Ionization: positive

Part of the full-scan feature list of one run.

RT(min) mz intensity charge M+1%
16.20 171.152 1.7e1 - -
16.20 105.956 1.5e1 - -
16.21 522.508 4.2e1 - -
16.21 575.528 3.2e1 - -
16.21 399.321 1.9e1 - -
16.21 712.672 1.8e1 - -
16.21 545.463 1.7e1 - -
16.21 145.956 1.6e1 - -
16.21 746.742 1.5e1 - -
16.21 485.386 1.3e1 - -
16.22 619.590 4.3e1 - -
16.22 664.681 3.8e1 - -
16.22 674.661 3.1e1 - -
16.22 498.503 2.5e1 - -
16.22 730.722 2.0e1 - -
16.22 223.990 1.8e1 - -
16.22 553.424 8.9e0 - -
16.23 548.519 4.4e1 - -
16.23 595.594 4.2e1 - -
16.23 182.194 3.9e1 - -
16.23 617.595 3.2e1 - -
16.23 563.533 3.2e1 - -
16.23 357.262 2.6e1 - -
16.23 663.674 2.5e1 - -
16.23 706.709 2.2e1 - -
16.23 667.597 1.6e1 - -
16.23 335.281 1.4e1 - -
16.23 100.011 1.0e1 - -
16.23 499.516 1.0e1 - -
16.24 610.629 4.5e1 - -
16.24 111.521 3.0e1 - -
16.24 629.577 2.9e1 - -
16.24 561.522 2.6e1 - -
16.24 480.454 2.3e1 - -
16.24 615.575 2.0e1 - -
16.24 609.613 4.5e1 - -
16.24 524.512 4.4e1 - -
16.24 616.588 3.9e1 - -
16.24 671.627 2.8e1 - -
16.24 523.510 2.4e1 - -
